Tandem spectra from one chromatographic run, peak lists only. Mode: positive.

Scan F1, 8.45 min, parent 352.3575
m/z, Int.
352.3558, 100
335.3478, 5
333.2054, 7
292.0837, 5
291.1554, 5
289.1559, 7
284.8131, 11
281.2972, 6
263.0831, 5
254.0854, 6
227.9549, 5
184.0732, 4
161.1136, 8
161.0253, 5
121.0677, 7
118.1404, 6
100.0757, 19
83.0732, 5

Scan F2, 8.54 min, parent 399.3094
m/z, Int.
399.3063, 100
397.3134, 7
397.2854, 5
380.3568, 6
379.3131, 13
303.8159, 8
299.1573, 10
285.8055, 11
285.1674, 8
279.1581, 11
258.0397, 10
214.2525, 8
184.8891, 7
183.0346, 11
123.0776, 9
101.0651, 7
90.9777, 10
85.0302, 10

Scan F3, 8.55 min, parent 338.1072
m/z, Int.
338.1054, 100
329.9287, 14
321.2368, 10
310.1257, 10
308.8858, 7
296.2260, 14
220.0736, 11
209.0841, 9
184.8972, 16
179.1022, 10
173.0672, 8
164.0657, 9
153.1236, 10
121.0995, 7
97.1033, 16
86.1082, 13
75.0430, 9

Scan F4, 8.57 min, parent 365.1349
m/z, Int.
365.1328, 100
363.1834, 16
307.2003, 9
303.1161, 5
252.8735, 5
242.8574, 7
207.0597, 7
184.9031, 9
184.8705, 6
151.0043, 8
147.0130, 5
90.9780, 7

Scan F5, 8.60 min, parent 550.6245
m/z, Int.
550.6266, 100
547.4760, 2
493.1749, 4
459.9761, 2
455.2635, 2
402.7346, 2
385.7252, 2
384.7486, 3
299.3475, 5
298.3404, 6
293.9913, 2
284.9824, 2
216.9280, 2
208.0308, 2
195.9882, 5
190.9041, 4
175.1354, 2
166.0851, 2

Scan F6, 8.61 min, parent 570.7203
m/z, Int.
570.7203, 100
568.5665, 14
501.8092, 4
428.0298, 4
400.7617, 4
371.0037, 5
312.3241, 4
273.1261, 6
215.1446, 5
186.1188, 9
175.1300, 4
169.0356, 4
122.0702, 4
117.0932, 9
117.0406, 5
116.0646, 5
115.9670, 5
101.0983, 7

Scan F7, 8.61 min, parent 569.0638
m/z, Int.
567.3867, 42
404.0642, 42
386.9711, 39
368.7433, 39
342.7711, 55
310.3080, 66
283.2758, 47
282.2849, 47
267.1774, 100
244.8380, 44
215.1442, 53
184.8894, 65
175.1230, 40
170.0830, 48
159.9641, 50
159.1246, 47
80.9468, 44
75.0438, 48

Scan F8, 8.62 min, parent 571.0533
m/z, Int.
571.0554, 100
555.2620, 4
553.8812, 4
509.5361, 4
487.3273, 5
332.1873, 4
302.7015, 4
291.2102, 6
284.8112, 8
248.1666, 6
229.1510, 4
215.1423, 5
186.1236, 6
175.1333, 5
157.1314, 5
117.0919, 10
82.9484, 4
81.0326, 6

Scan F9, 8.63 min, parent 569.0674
m/z, Int.
567.1913, 35
531.6785, 57
505.3389, 34
380.7493, 35
357.1971, 41
347.7776, 34
344.7773, 41
310.3099, 64
294.8948, 42
282.2886, 100
257.1801, 34
252.8836, 35
244.1697, 38
206.1391, 39
186.1264, 91
184.8978, 45
167.0684, 34
82.9450, 36

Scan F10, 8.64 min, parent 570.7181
m/z, Int.
570.7191, 100
568.5703, 4
567.3358, 2
539.9903, 2
533.1808, 3
313.2041, 8
291.2215, 2
282.2795, 3
259.8531, 3
244.1618, 6
233.0308, 2
215.1454, 5
186.1249, 6
184.8851, 8
175.1392, 3
157.1073, 2
117.0898, 5
81.0287, 5

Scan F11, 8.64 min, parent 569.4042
m/z, Int.
569.4077, 41
567.3646, 46
566.5634, 53
559.1243, 51
547.5620, 41
342.7704, 43
329.2131, 45
284.8076, 39
267.1826, 61
248.1676, 39
186.1248, 100
152.9650, 39
139.0760, 51
81.0321, 51
81.0175, 42

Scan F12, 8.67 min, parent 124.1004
m/z, Int.
116.9703, 37
102.9587, 47
84.0447, 76
83.0623, 100

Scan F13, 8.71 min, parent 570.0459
m/z, Int.
570.0467, 100
566.2916, 28
525.8434, 20
363.9083, 21
305.8730, 24
302.2737, 22
302.2050, 20
296.8949, 22
283.2606, 20
261.2240, 25
253.9345, 20
186.1290, 33
184.8885, 25
168.0374, 24
157.1206, 24
126.0640, 22
117.0904, 35
90.9777, 20

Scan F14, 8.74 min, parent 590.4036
m/z, Int.
590.4066, 100
588.9025, 21
588.8663, 17
588.5471, 54
588.3772, 26
587.5564, 93
587.4614, 12
458.8129, 15
400.1682, 11
354.8156, 13
305.8802, 16
284.8174, 41
226.9490, 15
187.1235, 14
186.1218, 11
175.1309, 19
82.9411, 11
80.9499, 11

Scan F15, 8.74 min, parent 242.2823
m/z, Int.
242.2845, 100
239.9760, 5
203.1190, 8
201.0474, 5
184.8892, 13
179.9783, 7
107.9609, 7
99.1166, 8
85.1033, 8

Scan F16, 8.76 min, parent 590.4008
m/z, Int.
590.3955, 100
588.5512, 35
588.4022, 6
587.5438, 69
568.4250, 7
562.0358, 7
545.5995, 6
502.3005, 6
467.3043, 7
310.3207, 10
301.1519, 6
273.1885, 10
273.1292, 7
252.8733, 6
186.1229, 12
147.0132, 6
104.0076, 6
82.9467, 6

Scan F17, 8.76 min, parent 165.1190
m/z, Int.
148.0831, 7
125.0694, 9
124.0873, 100

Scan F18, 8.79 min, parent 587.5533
m/z, Int.
587.5495, 100
585.9188, 4
585.5341, 5
585.0964, 4
584.6222, 5
554.8808, 5
344.9129, 6
318.8557, 5
300.1401, 6
299.1372, 13
284.8213, 6
262.8474, 4
233.1776, 4
228.8204, 6
117.0891, 7
117.0675, 5
90.9750, 4
82.9442, 6

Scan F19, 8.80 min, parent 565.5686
m/z, Int.
565.5640, 61
563.3843, 11
562.3288, 12
327.3381, 15
313.1952, 5
311.3088, 24
310.3094, 100
309.3232, 11
299.3025, 19
284.2890, 4
283.2824, 14
282.2781, 52
281.2960, 14
226.9518, 17
170.9667, 5
169.0317, 5
158.9559, 5
117.0892, 6

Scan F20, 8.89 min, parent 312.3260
m/z, Int.
312.3239, 100
310.3361, 11
310.1279, 5
270.2697, 7
264.9953, 8
245.1173, 7
242.8506, 8
240.0863, 7
198.0768, 6
158.9756, 7
124.0508, 7
123.0455, 5
110.0983, 5
105.0351, 7
90.9773, 7
83.0849, 7

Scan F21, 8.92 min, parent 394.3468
m/z, Int.
394.3503, 100
386.7321, 5
367.2074, 4
334.6705, 4
267.1434, 4
259.1012, 4
226.9545, 4
209.0775, 5
185.7859, 5
184.8892, 4
180.0916, 4
168.0370, 6
158.9635, 10
134.0972, 19
133.0871, 4
125.0536, 5
120.0768, 4
90.9767, 23

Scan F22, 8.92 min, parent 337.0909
m/z, Int.
335.2625, 73
335.2159, 100
335.1753, 73
250.1073, 61
213.0667, 52
200.9510, 55
184.8900, 52
156.9927, 76
151.1468, 73
147.1229, 82
135.0021, 67
123.0961, 94
111.0801, 48
97.1014, 94
83.0873, 48

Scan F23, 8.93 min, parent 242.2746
m/z, Int.
240.2123, 100
233.8968, 78
220.8607, 41
197.1250, 49
194.1892, 54
186.8839, 61
133.9737, 39
117.0614, 51
85.1029, 61

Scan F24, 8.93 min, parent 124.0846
m/z, Int.
124.0868, 100
108.0714, 1
83.0623, 2

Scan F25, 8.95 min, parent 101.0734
m/z, Int.
101.1158, 4
101.0722, 100
100.1134, 12
100.0971, 4

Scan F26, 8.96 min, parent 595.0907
m/z, Int.
578.5866, 12
577.5822, 18
576.5721, 38
563.3959, 11
558.5607, 16
359.1719, 11
282.2885, 22
265.2724, 35
264.2702, 100
254.2512, 16
236.2369, 32
184.8895, 14
175.1352, 40
152.9634, 12
123.1177, 14
117.0922, 14
90.9776, 32
81.0321, 11

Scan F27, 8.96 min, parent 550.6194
m/z, Int.
534.4930, 41
533.5460, 28
529.4572, 37
524.3964, 25
493.1240, 28
384.7331, 31
383.2647, 26
299.3531, 100
298.3466, 84
279.2793, 25
250.2598, 25
216.9195, 56
184.8893, 40
182.9009, 26
171.0837, 26
169.0346, 25
123.1192, 27
89.0498, 29

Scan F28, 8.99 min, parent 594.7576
m/z, Int.
578.5849, 13
577.5718, 16
576.5745, 46
576.5227, 19
362.9213, 12
310.3077, 16
284.8200, 16
265.2719, 20
264.2704, 100
252.2672, 16
237.2458, 14
236.2362, 32
233.1752, 14
226.9522, 12
186.1219, 22
175.1315, 12
117.0866, 24
81.0321, 16

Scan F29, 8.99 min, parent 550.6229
m/z, Int.
550.6301, 100
548.6204, 2
548.5486, 1
530.3558, 2
518.8961, 1
507.6727, 1
489.2760, 2
311.3257, 1
300.7857, 1
299.3472, 2
298.3484, 12
296.3313, 2
285.2674, 1
244.9357, 2
216.9221, 1
184.8879, 1
142.9429, 2
80.9487, 2

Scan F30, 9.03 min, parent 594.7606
m/z, Int.
577.5645, 19
576.5776, 100
310.3080, 9
310.2447, 9
282.2754, 20
265.2711, 14
264.2691, 37
258.8857, 17
236.2357, 47
233.1770, 18
224.2402, 8
213.1897, 8
186.1211, 13
184.8887, 21
175.1303, 18
117.0919, 50
108.0838, 17
81.0311, 17

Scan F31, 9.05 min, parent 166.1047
m/z, Int.
149.0830, 4
125.0797, 7
124.0879, 100
109.0051, 4
107.0612, 6

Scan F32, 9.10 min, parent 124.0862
m/z, Int.
124.0870, 100
121.9631, 1
116.9757, 1
107.0597, 1
83.0660, 1
83.0492, 1

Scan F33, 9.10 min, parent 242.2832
m/z, Int.
242.2829, 100
158.0733, 4
136.0519, 4
133.0759, 5
122.0960, 4
85.1020, 12
83.0860, 4

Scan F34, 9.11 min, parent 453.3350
m/z, Int.
453.3298, 100
451.5199, 9
450.7324, 9
436.4111, 10
436.3704, 11
395.3676, 9
286.9936, 9
286.8082, 8
285.8170, 10
284.8179, 13
216.9249, 14
188.0397, 17
187.0363, 78
184.8890, 19
184.1362, 16
138.1289, 15
90.9763, 13
86.9941, 11

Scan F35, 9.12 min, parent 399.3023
m/z, Int.
340.1716, 42
327.0859, 40
309.9102, 42
309.0323, 42
306.0866, 38
266.1424, 47
264.9259, 40
255.1849, 47
253.0947, 45
243.0753, 43
228.9523, 68
195.1210, 42
192.9118, 45
190.8903, 38
184.8885, 100
149.9024, 49
139.0720, 42
90.9809, 53

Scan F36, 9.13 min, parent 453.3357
m/z, Int.
453.3327, 100
450.9948, 5
436.4174, 9
304.8303, 4
270.3116, 5
230.1942, 6
223.1290, 4
218.9159, 7
216.9207, 11
205.0532, 6
187.0349, 45
185.1497, 5
184.8858, 11
181.0883, 6
158.9616, 5
109.1016, 4
90.9785, 9
80.9430, 4

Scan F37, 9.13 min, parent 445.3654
m/z, Int.
445.3695, 7
443.3394, 100
443.2936, 25
442.4385, 8
375.9482, 6
342.7773, 6
315.0332, 7
308.2964, 6
289.2872, 5
241.0065, 6
222.9884, 7
162.9058, 5
152.0809, 6
139.0736, 31
137.1351, 5
121.1018, 6
107.9668, 6
93.0722, 6

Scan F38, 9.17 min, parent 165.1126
m/z, Int.
165.1128, 55
148.0854, 21
147.0884, 4
138.0667, 4
134.0036, 4
125.0853, 7
124.1378, 5
124.1131, 5
124.0879, 100
84.0457, 8
83.0612, 4

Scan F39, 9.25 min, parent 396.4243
m/z, Int.
396.4186, 100
394.3475, 15
386.3770, 8
352.7971, 10
329.2376, 9
275.1038, 6
256.2639, 13
230.9820, 6
229.0080, 7
226.9550, 26
200.9886, 6
190.0130, 7
184.8869, 20
176.9679, 8
158.9661, 20
150.9673, 9
135.0072, 7
90.9781, 40

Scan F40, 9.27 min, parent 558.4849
m/z, Int.
558.4812, 100
556.5336, 18
555.3844, 22
555.2745, 21
535.4831, 19
526.5967, 19
515.3097, 17
354.7977, 17
327.1823, 22
246.0482, 19
239.1174, 17
226.9531, 49
218.9196, 18
184.8858, 26
180.8538, 20
159.9619, 20
90.9744, 21
80.9473, 24

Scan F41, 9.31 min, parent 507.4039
m/z, Int.
507.4027, 100
505.3328, 39
505.2665, 11
504.8226, 10
504.3221, 10
504.2906, 14
357.2353, 11
355.1591, 8
343.7875, 8
337.0749, 7
336.9855, 8
323.2166, 9
302.8239, 8
252.8781, 13
239.9871, 7
184.8895, 13
170.9616, 10
169.0355, 20

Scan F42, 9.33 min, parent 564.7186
m/z, Int.
564.7141, 100
561.3850, 14
460.3979, 10
362.9259, 15
352.8003, 18
327.3364, 14
311.3079, 10
310.3084, 31
299.8729, 12
282.2814, 44
281.2921, 16
264.2765, 11
236.1649, 10
226.9531, 39
162.9988, 11
158.9655, 32
90.9793, 26
80.9487, 31

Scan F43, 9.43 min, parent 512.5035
m/z, Int.
512.5004, 100
510.8433, 11
496.5052, 13
495.4991, 18
494.5003, 55
476.4962, 11
306.0135, 14
284.2992, 31
267.2897, 14
266.2867, 35
256.2632, 20
254.2513, 12
228.2467, 13
228.2290, 19
226.9595, 14
216.9187, 12
81.0713, 18
80.9487, 16

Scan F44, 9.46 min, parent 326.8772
m/z, Int.
306.0695, 6
282.0196, 7
281.8978, 6
255.1096, 6
233.9081, 8
230.8880, 6
197.0859, 13
191.8985, 10
190.9003, 8
181.0510, 6
163.1472, 6
158.9659, 56
158.9360, 11
107.9678, 8
107.0142, 8
91.9808, 8
91.0785, 6
90.9776, 100

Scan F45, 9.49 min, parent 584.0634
m/z, Int.
584.0682, 100
582.3699, 15
581.4205, 14
581.3636, 16
581.2726, 27
562.9778, 14
423.1945, 16
416.2655, 21
355.1587, 14
345.2341, 18
299.2980, 16
263.9664, 17
245.0733, 13
221.1151, 16
173.0552, 15
99.0801, 19
87.0433, 13
80.9480, 31

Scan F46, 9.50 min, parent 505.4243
m/z, Int.
505.4177, 100
503.3448, 10
503.2806, 29
502.3832, 7
498.2986, 6
457.2806, 7
447.2517, 8
422.8043, 8
401.2374, 6
389.8891, 7
383.0178, 6
378.1960, 7
318.1685, 6
259.0569, 10
251.2530, 7
225.0901, 11
181.0068, 7
96.9187, 9

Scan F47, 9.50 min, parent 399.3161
m/z, Int.
397.2296, 56
397.1194, 47
359.0174, 51
331.2180, 60
329.1569, 67
321.1051, 49
284.8248, 100
282.8418, 79
256.9666, 65
208.9139, 56
208.8100, 51
195.1069, 54
184.8830, 51
182.0982, 49
165.0452, 60
148.0152, 70
125.0565, 47
87.9803, 60

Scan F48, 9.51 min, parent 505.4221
m/z, Int.
505.4273, 100
503.5534, 5
503.2824, 46
464.2975, 5
458.2781, 5
433.2882, 6
431.3000, 4
423.2848, 4
387.2858, 7
357.1546, 5
354.0550, 6
277.1389, 6
267.1044, 5
266.1463, 5
225.1781, 5
195.0952, 5
190.0132, 5
178.9764, 5

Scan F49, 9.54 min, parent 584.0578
m/z, Int.
584.0657, 100
582.3700, 99
581.3646, 21
559.8656, 22
494.8876, 27
453.3662, 24
452.3587, 39
447.3112, 23
401.9400, 30
368.9934, 20
336.1624, 23
291.2239, 20
281.0020, 20
243.9580, 21
242.1635, 18
226.9498, 18
213.9819, 28
90.9792, 24

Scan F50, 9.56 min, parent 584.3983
m/z, Int.
584.3978, 100
582.8715, 21
582.3725, 35
568.1564, 11
553.3602, 9
530.3784, 8
507.9116, 11
352.8037, 12
297.1214, 8
277.9557, 9
272.1818, 8
249.1797, 8
210.1045, 10
199.0940, 8
160.9480, 8
133.0877, 9
90.9762, 9
79.0582, 7

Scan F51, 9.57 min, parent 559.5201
m/z, Int.
559.5170, 100
557.4517, 17
515.3085, 13
475.5254, 10
390.9710, 9
327.1559, 9
326.8841, 9
325.1633, 7
278.1440, 7
254.0563, 8
252.1938, 8
233.2379, 8
226.9590, 14
216.9238, 10
190.0157, 13
167.1415, 7
101.0744, 7
80.9505, 12

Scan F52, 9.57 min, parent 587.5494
m/z, Int.
587.5486, 100
585.3560, 8
584.7344, 7
584.5570, 5
584.3696, 7
584.2996, 6
584.0513, 7
541.3528, 5
495.9130, 6
474.3139, 8
420.8768, 5
405.1525, 7
239.1241, 5
226.9571, 11
216.9182, 7
200.9554, 5
190.9013, 9
158.9608, 4

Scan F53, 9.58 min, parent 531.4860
m/z, Int.
531.4891, 100
523.0717, 2
507.3636, 2
492.9793, 2
471.7421, 2
451.9089, 2
297.1469, 2
283.2626, 2
267.1217, 2
253.1190, 2
234.1563, 3
226.9518, 38
218.9209, 3
191.0193, 2
158.9626, 12
101.0678, 3
90.9791, 7
89.0590, 3

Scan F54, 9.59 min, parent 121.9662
m/z, Int.
121.9661, 100
107.0666, 12
95.0385, 11

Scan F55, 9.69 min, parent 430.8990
m/z, Int.
429.3945, 8
429.2807, 30
300.3266, 7
294.8824, 7
260.9918, 10
259.0028, 7
226.9512, 100
217.1619, 7
213.9785, 6
198.0824, 8
184.8859, 7
175.1009, 9
165.0908, 12
158.9637, 12
158.9279, 13
132.9913, 11
90.9770, 53
81.0718, 12

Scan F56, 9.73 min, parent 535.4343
m/z, Int.
535.4365, 70
533.3716, 17
532.4869, 10
532.3875, 10
521.5203, 16
520.5101, 42
502.4893, 12
282.2774, 48
264.2686, 100
264.2349, 27
263.7466, 10
252.2593, 10
242.2832, 10
226.9495, 9
160.9711, 9
151.1471, 10
121.1018, 8
104.0042, 9

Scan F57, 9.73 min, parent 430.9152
m/z, Int.
429.3649, 8
429.2883, 23
428.2247, 7
385.2881, 8
309.8188, 11
288.9907, 8
287.1292, 9
229.0432, 8
227.9654, 11
226.9540, 100
214.1470, 8
177.0863, 9
168.0466, 10
158.9640, 26
149.0938, 8
147.0175, 9
102.9802, 15
90.9799, 28

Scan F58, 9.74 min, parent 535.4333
m/z, Int.
535.4334, 31
521.5185, 13
520.5129, 53
465.2601, 4
283.2830, 7
282.3535, 4
282.2826, 12
265.2688, 6
264.2694, 100
264.2279, 6
236.2268, 5
187.1108, 4

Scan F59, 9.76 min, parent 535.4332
m/z, Int.
535.4348, 39
521.5080, 9
520.5109, 42
502.5011, 6
282.2785, 20
265.2762, 11
264.2683, 100
252.2689, 15
236.2355, 11

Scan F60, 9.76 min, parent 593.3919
m/z, Int.
591.5073, 7
591.4014, 12
590.3997, 19
571.0202, 10
547.3495, 9
536.4398, 9
535.4614, 16
429.2543, 12
408.2057, 8
391.2544, 9
310.3240, 11
284.2929, 7
233.0836, 12
184.8966, 10
157.1234, 12
87.0454, 8
82.9473, 26
80.9483, 100

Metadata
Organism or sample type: Homo sapiens
Mass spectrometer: impact
This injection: material: feces; clinical group: healthy; method: C18 reverse phase, ESI positive, Maxis Impact HD; time: day 0; extract: ethanol-water (9:1)
Project: Malawi Legume Study
Tags: Stool, metabolomics
